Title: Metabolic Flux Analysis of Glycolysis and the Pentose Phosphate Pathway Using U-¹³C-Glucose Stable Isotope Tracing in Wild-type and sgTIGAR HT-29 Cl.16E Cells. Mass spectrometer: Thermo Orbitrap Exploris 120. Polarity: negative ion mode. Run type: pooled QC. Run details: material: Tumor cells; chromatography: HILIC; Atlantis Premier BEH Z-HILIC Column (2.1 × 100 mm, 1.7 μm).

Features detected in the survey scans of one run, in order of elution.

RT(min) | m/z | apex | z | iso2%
5.11 | 494.019 | 3.2e4 | - | -
5.11 | 748.081 | 3.1e4 | - | -
5.12 | 435.173 | 2.6e5 | 1 | -
5.12 | 463.986 | 1.7e5 | - | -
5.12 | 400.037 | 1.5e5 | 1 | -
5.12 | 996.281 | 1.3e5 | 1 | -
5.12 | 1016.136 | 1.1e5 | 1 | -
5.12 | 1040.096 | 1.0e5 | 1 | -
5.12 | 743.249 | 1.0e5 | 1 | -
5.12 | 410.563 | 9.5e4 | 2 | -
5.12 | 509.045 | 8.5e4 | - | -
5.12 | 391.100 | 7.9e4 | - | -
5.12 | 618.067 | 7.3e4 | 1 | -
5.12 | 808.082 | 7.1e4 | - | -
5.12 | 855.103 | 6.3e4 | - | -
5.12 | 877.075 | 5.5e4 | 1 | -
5.12 | 591.048 | 5.4e4 | - | -
5.12 | 504.263 | 4.9e4 | - | -
5.12 | 813.061 | 4.9e4 | - | -
5.12 | 828.088 | 4.7e4 | - | -
5.12 | 1032.110 | 4.4e4 | - | -
5.12 | 658.197 | 3.3e4 | - | -
5.12 | 789.074 | 3.1e4 | - | -
5.12 | 1029.141 | 3.0e4 | - | -
5.12 | 580.165 | 2.7e5 | 1 | 33
5.12 | 542.062 | 2.1e5 | - | -
5.12 | 443.140 | 1.6e5 | 1 | -
5.12 | 425.130 | 9.1e4 | - | -
5.12 | 536.147 | 7.7e4 | 1 | -
5.12 | 544.188 | 7.1e4 | 1 | -
5.12 | 596.972 | 6.1e4 | - | -
5.12 | 901.036 | 6.0e4 | - | -
5.12 | 404.104 | 5.7e4 | - | -
5.12 | 558.035 | 5.5e4 | - | -
5.12 | 591.189 | 5.4e4 | - | -
5.12 | 604.210 | 3.7e4 | - | -
5.12 | 822.132 | 3.7e4 | 1 | -
5.12 | 525.144 | 3.4e4 | - | -
5.12 | 509.127 | 3.1e4 | - | -
5.12 | 1049.068 | 3.1e4 | - | -
5.12 | 545.036 | 2.9e4 | - | -
5.12 | 465.984 | 2.9e4 | - | -
5.13 | 730.028 | 8.8e4 | - | -
5.13 | 640.038 | 5.5e4 | - | -
5.13 | 746.002 | 5.0e4 | - | -
5.13 | 910.006 | 4.4e4 | - | -
5.13 | 465.123 | 3.7e4 | - | -
5.13 | 405.101 | 3.5e4 | - | -
5.14 | 976.032 | 4.1e4 | - | -
5.14 | 547.126 | 2.8e4 | - | -
5.16 | 390.001 | 3.1e4 | - | -
5.17 | 551.032 | 1.5e5 | - | -
5.17 | 691.916 | 4.6e4 | - | -
5.17 | 680.957 | 3.9e4 | - | -
5.17 | 715.039 | 3.8e4 | - | -
5.17 | 574.994 | 1.9e5 | - | -
5.17 | 672.972 | 1.1e5 | 1 | 12
5.17 | 614.986 | 7.6e4 | - | -
5.17 | 587.930 | 6.9e4 | - | -
5.17 | 632.952 | 6.4e4 | - | -
5.17 | 714.956 | 5.3e4 | - | -
5.17 | 751.923 | 5.3e4 | - | -
5.17 | 799.008 | 4.9e4 | 1 | 31
5.17 | 712.963 | 4.4e4 | - | -
5.17 | 833.926 | 4.4e4 | - | -
5.17 | 552.999 | 4.3e4 | - | -
5.17 | 450.980 | 3.7e4 | - | -
5.17 | 729.941 | 3.7e4 | - | -
5.17 | 778.993 | 3.2e4 | 1 | -
5.17 | 794.966 | 3.2e4 | 1 | -
5.17 | 918.982 | 2.9e4 | 1 | -
5.18 | 410.987 | 2.4e5 | 1 | 3
5.18 | 717.005 | 6.3e4 | 1 | 24
5.18 | 696.989 | 5.9e4 | 1 | -
5.18 | 669.924 | 5.8e4 | - | -
5.18 | 532.983 | 5.3e4 | - | -
5.18 | 630.960 | 4.7e4 | - | -
5.18 | 903.006 | 4.0e4 | - | -
5.18 | 773.918 | 3.9e4 | 1 | -
5.18 | 730.931 | 3.4e4 | 1 | -
5.18 | 696.933 | 2.9e4 | - | -
5.19 | 656.997 | 1.9e5 | 1 | -
5.19 | 469.029 | 1.5e5 | 1 | 5
5.19 | 492.991 | 1.3e5 | 1 | -
5.19 | 739.000 | 1.2e5 | 1 | 7
5.19 | 509.022 | 7.1e4 | - | -
5.19 | 635.002 | 6.3e4 | 1 | 19
5.19 | 821.003 | 6.2e4 | 1 | -
5.19 | 550.949 | 6.1e4 | - | -
5.19 | 732.980 | 4.2e4 | 1 | 31
5.19 | 648.929 | 4.0e4 | - | -
5.19 | 468.946 | 3.8e4 | - | -
5.19 | 881.010 | 3.5e4 | - | -
5.19 | 577.968 | 3.2e4 | - | -
5.19 | 659.972 | 3.2e4 | - | -
5.19 | 915.928 | 3.1e4 | 1 | -
5.19 | 688.947 | 2.9e4 | - | -
5.19 | 548.957 | 2.9e4 | - | -
5.20 | 633.036 | 1.3e5 | - | -
5.20 | 590.968 | 8.7e4 | 1 | -
5.20 | 754.976 | 7.1e4 | 1 | 11
5.20 | 649.010 | 4.5e4 | - | -
5.20 | 836.979 | 4.4e4 | - | -
5.20 | 591.025 | 4.1e4 | - | -
5.20 | 567.006 | 3.9e4 | - | -
5.20 | 814.983 | 3.8e4 | 1 | -
5.20 | 529.038 | 3.7e4 | - | -
5.20 | 508.964 | 3.6e4 | - | -
5.20 | 650.977 | 3.6e4 | 1 | -
5.20 | 492.194 | 3.4e4 | - | -
5.20 | 762.961 | 3.2e4 | - | -
5.20 | 554.005 | 3.2e4 | - | -
5.20 | 796.959 | 3.0e4 | - | -
5.20 | 575.997 | 2.9e4 | - | -
5.21 | 426.961 | 3.2e4 | - | -
5.22 | 447.035 | 8.9e4 | 1 | -
5.23 | 532.044 | 1.1e5 | 1 | -
5.23 | 450.041 | 1.0e5 | 1 | 24
5.23 | 614.048 | 8.7e4 | 1 | -
5.23 | 696.050 | 6.7e4 | 1 | -
5.23 | 428.059 | 6.1e4 | - | -
5.23 | 778.053 | 5.8e4 | 1 | -
5.23 | 860.056 | 3.2e4 | - | -
5.25 | 460.980 | 9.0e4 | - | -
5.25 | 542.983 | 7.9e4 | - | -
5.25 | 624.987 | 6.2e4 | 1 | -
5.25 | 706.990 | 4.3e4 | 1 | -
5.25 | 640.961 | 3.2e4 | - | -
5.26 | 686.099 | 1.3e5 | 1 | -
5.26 | 850.105 | 4.0e4 | 1 | -
5.27 | 768.103 | 6.0e4 | 1 | -
5.30 | 422.062 | 7.6e4 | - | -
5.30 | 819.289 | 7.2e4 | 1 | -
5.30 | 640.194 | 2.5e5 | 1 | -
5.30 | 890.044 | 1.3e5 | 1 | -
5.30 | 952.074 | 1.3e5 | - | -
5.30 | 830.026 | 1.1e5 | 1 | -
5.30 | 970.086 | 1.1e5 | 1 | -
5.30 | 577.198 | 9.7e4 | 1 | -
5.30 | 886.045 | 9.6e4 | 1 | -
5.30 | 406.107 | 7.4e4 | - | -
5.30 | 986.059 | 5.1e4 | - | -
5.30 | 906.014 | 4.8e4 | - | -
5.30 | 1012.095 | 4.1e4 | - | -
5.30 | 1003.165 | 3.8e4 | - | -
5.30 | 866.100 | 3.8e4 | - | -
5.30 | 867.985 | 3.6e4 | - | -
5.30 | 972.043 | 3.4e4 | - | -
5.30 | 637.219 | 3.1e4 | - | -
5.30 | 992.068 | 2.9e4 | - | -
5.30 | 990.036 | 2.9e4 | - | -
5.31 | 788.068 | 2.8e5 | 1 | -
5.31 | 808.043 | 2.7e5 | 1 | 21
5.31 | 607.184 | 2.5e5 | 1 | -
5.31 | 904.581 | 2.0e5 | - | -
5.31 | 888.083 | 1.9e5 | 1 | -
5.31 | 566.157 | 1.9e5 | 1 | -
5.31 | 870.071 | 1.7e5 | 1 | 8
5.31 | 591.188 | 1.7e5 | 1 | -
5.31 | 748.024 | 1.7e5 | 1 | -
5.31 | 647.014 | 1.5e5 | - | -
5.31 | 822.053 | 1.4e5 | 1 | -
5.31 | 804.042 | 1.3e5 | 1 | -
5.31 | 619.995 | 1.2e5 | 1 | 32
5.31 | 854.546 | 1.1e5 | 2 | -
5.31 | 666.020 | 1.0e5 | - | -
5.31 | 904.058 | 8.8e4 | - | -
5.31 | 729.016 | 7.4e4 | - | -
5.31 | 701.997 | 7.4e4 | - | -
5.31 | 742.011 | 7.3e4 | - | -
5.31 | 740.050 | 7.3e4 | - | -
5.31 | 824.012 | 7.0e4 | - | -
5.31 | 613.175 | 6.9e4 | - | -
5.31 | 522.204 | 6.5e4 | - | -
5.31 | 811.015 | 5.8e4 | - | -
5.31 | 796.077 | 5.7e4 | - | -
5.31 | 681.992 | 5.4e4 | - | -
5.31 | 783.999 | 5.2e4 | - | -
5.31 | 580.164 | 5.1e4 | - | -
5.31 | 802.063 | 5.0e4 | - | -
5.31 | 826.106 | 4.9e4 | - | -
5.31 | 614.025 | 4.9e4 | - | -
5.31 | 584.015 | 4.9e4 | - | -
5.31 | 848.084 | 4.3e4 | - | -
5.31 | 930.092 | 4.2e4 | - | -
5.31 | 829.083 | 4.1e4 | - | -
5.31 | 655.029 | 3.9e4 | - | -
5.31 | 763.994 | 3.8e4 | - | -
5.31 | 712.291 | 3.6e4 | - | -
5.31 | 907.029 | 3.6e4 | - | -
5.31 | 826.027 | 3.5e4 | - | -
5.31 | 964.557 | 2.9e4 | - | -
5.31 | 893.017 | 2.8e4 | - | -
5.32 | 747.079 | 2.8e5 | 1 | 11
5.32 | 720.059 | 2.5e5 | - | -
5.32 | 660.013 | 2.2e5 | 1 | -
5.32 | 965.605 | 1.1e5 | - | -
5.32 | 955.115 | 1.0e5 | 2 | -
5.32 | 700.056 | 9.8e4 | - | -
5.32 | 576.031 | 9.3e4 | - | -
5.32 | 766.086 | 8.8e4 | - | -
5.32 | 622.052 | 8.3e4 | - | -
5.32 | 784.098 | 7.4e4 | 1 | -
5.32 | 956.567 | 6.1e4 | 1 | -
5.32 | 774.091 | 5.3e4 | - | -
5.32 | 462.183 | 4.9e4 | - | -
5.32 | 598.011 | 4.8e4 | - | -
5.32 | 762.027 | 4.2e4 | - | -
5.32 | 698.078 | 3.7e4 | - | -
5.32 | 838.029 | 3.6e4 | - | -
5.32 | 638.027 | 3.4e4 | - | -
5.32 | 601.077 | 3.1e4 | - | -
5.33 | 760.078 | 2.3e5 | 1 | 8
5.33 | 408.011 | 1.9e5 | 1 | -
5.33 | 1004.647 | 1.5e5 | 2 | -
5.33 | 875.100 | 1.4e5 | - | -
5.33 | 935.123 | 1.1e5 | - | -
5.33 | 782.061 | 1.1e5 | 1 | -
5.33 | 911.075 | 8.2e4 | - | -
5.33 | 915.095 | 7.2e4 | - | -
5.33 | 932.630 | 6.6e4 | - | -
5.33 | 603.027 | 4.1e4 | 2 | -
5.33 | 913.069 | 3.9e4 | - | -
5.33 | 448.004 | 3.5e4 | - | -
5.33 | 414.037 | 3.4e4 | - | -
5.33 | 625.031 | 3.1e4 | - | -
5.33 | 763.052 | 3.0e4 | - | -
5.33 | 1046.060 | 3.0e4 | - | -
5.33 | 643.089 | 2.9e4 | - | -
5.34 | 938.098 | 1.5e5 | 1 | -
5.34 | 916.115 | 9.4e4 | - | -
5.34 | 769.024 | 7.7e4 | - | -
5.34 | 945.575 | 4.8e4 | 2 | -
5.34 | 426.021 | 4.5e4 | - | -
5.34 | 441.047 | 4.0e4 | - | -
5.34 | 954.071 | 3.8e4 | - | -
5.34 | 709.089 | 2.7e5 | 1 | -
5.34 | 687.106 | 2.5e5 | 1 | -
5.34 | 691.241 | 1.4e5 | 1 | -
5.34 | 1000.161 | 1.4e5 | 1 | -
5.34 | 951.094 | 9.6e4 | 1 | -
5.34 | 922.084 | 8.6e4 | - | -
5.34 | 650.214 | 8.6e4 | - | -
5.34 | 747.043 | 7.5e4 | - | -
5.34 | 973.076 | 7.1e4 | 1 | -
5.34 | 1040.129 | 6.2e4 | - | -
5.34 | 900.103 | 5.5e4 | - | -
5.34 | 504.264 | 4.3e4 | - | -
5.34 | 1044.634 | 3.6e4 | - | -
5.35 | 735.070 | 2.7e5 | - | -
5.35 | 506.085 | 2.1e5 | 1 | -
5.35 | 910.112 | 2.0e5 | - | -
5.35 | 697.111 | 1.8e5 | - | -
5.35 | 757.052 | 1.5e5 | - | -
5.35 | 926.085 | 1.0e5 | - | -
5.35 | 713.083 | 9.7e4 | - | -
5.35 | 936.148 | 8.5e4 | 1 | -
5.35 | 932.094 | 8.1e4 | - | -
5.35 | 691.007 | 7.5e4 | 1 | -
5.35 | 444.021 | 6.5e4 | - | -
5.35 | 944.068 | 6.0e4 | - | -
5.35 | 471.184 | 6.0e4 | - | -
5.35 | 904.095 | 5.7e4 | - | -
5.35 | 751.042 | 4.9e4 | - | -
5.35 | 904.007 | 4.2e4 | - | -
5.35 | 582.009 | 4.1e4 | - | -
5.35 | 432.576 | 3.9e4 | - | -
5.36 | 801.239 | 2.6e5 | 1 | -
5.36 | 846.085 | 1.8e5 | - | -
5.36 | 823.221 | 1.8e5 | 1 | -
5.36 | 958.128 | 1.8e5 | 1 | 13
5.36 | 992.255 | 1.3e5 | 1 | -
5.36 | 671.045 | 1.2e5 | 1 | -
5.36 | 840.078 | 1.2e5 | - | -
5.36 | 649.064 | 1.2e5 | - | -
5.36 | 1015.120 | 1.1e5 | 1 | -
5.36 | 480.029 | 1.1e5 | - | -
5.36 | 862.061 | 1.0e5 | - | -
5.36 | 712.988 | 8.0e4 | 1 | -
5.36 | 888.121 | 7.8e4 | - | -
5.36 | 1014.238 | 6.8e4 | 1 | -
5.36 | 1037.097 | 6.7e4 | - | -
5.36 | 479.004 | 6.7e4 | - | -
5.36 | 734.973 | 6.5e4 | 1 | -
5.36 | 522.061 | 5.8e4 | - | -
5.36 | 648.038 | 4.9e4 | - | -
5.36 | 457.023 | 4.7e4 | - | -
5.36 | 948.067 | 4.6e4 | - | -
5.36 | 458.047 | 4.5e4 | - | -
5.36 | 390.992 | 4.4e4 | - | -
5.36 | 773.026 | 3.9e4 | - | -
5.36 | 530.006 | 3.8e4 | - | -
5.36 | 775.030 | 3.7e4 | - | -
5.36 | 613.057 | 3.6e4 | - | -
5.36 | 670.021 | 3.6e4 | - | -
5.36 | 839.194 | 3.5e4 | - | -
5.36 | 1008.228 | 3.4e4 | - | -
5.36 | 925.992 | 3.3e4 | - | -
5.37 | 830.099 | 2.7e5 | - | -
5.37 | 462.092 | 2.4e5 | 1 | -
5.37 | 727.063 | 1.6e5 | - | -
5.37 | 852.081 | 1.4e5 | - | -
5.37 | 1008.139 | 1.4e5 | 1 | -
5.37 | 721.055 | 1.3e5 | - | -
5.37 | 896.096 | 1.3e5 | - | -
5.37 | 430.003 | 1.2e5 | - | -
5.37 | 569.065 | 1.1e5 | - | -
5.37 | 683.098 | 1.1e5 | - | -
5.37 | 728.151 | 1.0e5 | 1 | -
5.37 | 1001.105 | 1.0e5 | 1 | -
5.37 | 826.062 | 7.9e4 | - | -
5.37 | 738.101 | 7.4e4 | - | -
5.37 | 1021.115 | 7.2e4 | - | -
5.37 | 743.038 | 6.7e4 | - | -
5.37 | 912.071 | 6.2e4 | - | -
5.37 | 1043.098 | 4.6e4 | - | -
5.37 | 928.231 | 4.3e4 | - | -
5.37 | 549.032 | 3.0e4 | - | -
5.38 | 619.075 | 2.8e5 | - | -
5.38 | 691.065 | 2.7e5 | 1 | -
5.38 | 641.054 | 2.4e5 | 1 | -
5.38 | 839.102 | 1.6e5 | 1 | -
5.38 | 796.073 | 1.4e5 | - | -
5.38 | 552.020 | 1.3e5 | - | -
5.38 | 669.082 | 1.1e5 | - | -
5.38 | 882.080 | 1.0e5 | - | -
5.38 | 707.039 | 9.9e4 | - | -
5.38 | 492.069 | 9.2e4 | - | -
5.38 | 530.037 | 9.0e4 | - | -
5.38 | 1030.121 | 8.0e4 | - | -
5.38 | 987.088 | 7.8e4 | - | -
5.38 | 635.044 | 7.0e4 | - | -
5.38 | 729.022 | 6.7e4 | - | -
5.38 | 621.028 | 5.6e4 | - | -
5.38 | 937.080 | 5.3e4 | - | -
5.38 | 795.138 | 5.2e4 | 1 | -
5.38 | 898.055 | 5.1e4 | - | -
5.38 | 978.239 | 5.0e4 | - | -
5.38 | 1003.060 | 4.6e4 | - | -
5.38 | 685.053 | 4.6e4 | - | -
5.38 | 1000.222 | 3.6e4 | 1 | -
5.38 | 717.056 | 3.0e4 | - | -
5.38 | 450.039 | 2.2e5 | - | -
5.38 | 605.059 | 1.6e5 | - | -
5.38 | 817.120 | 1.6e5 | 1 | 13
5.38 | 627.040 | 1.3e5 | - | -
5.38 | 818.053 | 1.2e5 | 1 | -
5.38 | 832.069 | 1.2e5 | - | -
5.38 | 713.047 | 1.2e5 | 1 | -
5.38 | 868.063 | 1.2e5 | 1 | -
5.38 | 538.004 | 1.2e5 | - | -
5.38 | 478.053 | 8.0e4 | - | -
5.38 | 516.022 | 7.8e4 | - | -
5.38 | 657.028 | 7.4e4 | 1 | -
5.38 | 994.121 | 6.9e4 | - | -
5.38 | 848.043 | 6.2e4 | - | -
5.38 | 798.030 | 5.1e4 | - | -
5.38 | 464.988 | 5.1e4 | - | -
5.38 | 1045.062 | 5.1e4 | - | -
5.38 | 1007.099 | 4.2e4 | - | -
5.38 | 959.060 | 4.2e4 | - | -
5.38 | 890.048 | 3.9e4 | - | -
5.38 | 989.044 | 3.4e4 | - | -
5.38 | 1029.081 | 3.0e4 | - | -
5.38 | 641.989 | 2.9e4 | - | -
5.38 | 443.006 | 2.8e4 | - | -
5.39 | 663.034 | 2.8e5 | 1 | -
5.39 | 486.036 | 2.2e5 | 1 | -
5.39 | 699.031 | 1.5e5 | 1 | -
5.39 | 854.047 | 1.4e5 | - | -
5.39 | 685.016 | 1.4e5 | - | -
5.39 | 679.008 | 1.3e5 | 1 | -
5.39 | 693.023 | 1.2e5 | - | -
5.39 | 523.989 | 1.2e5 | 1 | -
5.39 | 840.033 | 1.2e5 | - | -
5.39 | 478.179 | 6.5e4 | 1 | -
5.39 | 715.006 | 6.5e4 | - | -
5.39 | 870.024 | 6.3e4 | - | -
5.39 | 700.993 | 6.1e4 | - | -
5.39 | 995.052 | 5.8e4 | - | -
5.39 | 502.007 | 5.8e4 | - | -
5.39 | 834.026 | 5.8e4 | - | -
5.39 | 607.010 | 5.3e4 | - | -
5.39 | 698.973 | 5.0e4 | 1 | -
5.39 | 748.011 | 4.6e4 | 1 | -
5.39 | 605.993 | 4.5e4 | - | -
5.39 | 450.973 | 4.4e4 | - | -
5.39 | 862.013 | 4.3e4 | - | -
5.39 | 1016.104 | 4.3e4 | - | -
5.39 | 762.025 | 4.2e4 | - | -
5.39 | 720.957 | 4.2e4 | 1 | -
5.39 | 571.010 | 3.9e4 | - | -
5.39 | 608.966 | 3.7e4 | - | -
5.39 | 784.009 | 3.7e4 | - | -
5.39 | 537.972 | 3.6e4 | - | -
5.39 | 620.008 | 3.6e4 | - | -
5.39 | 1011.021 | 3.5e4 | - | -
5.39 | 1025.038 | 3.4e4 | - | -
5.39 | 782.993 | 3.1e4 | - | -
5.39 | 875.971 | 3.1e4 | - | -
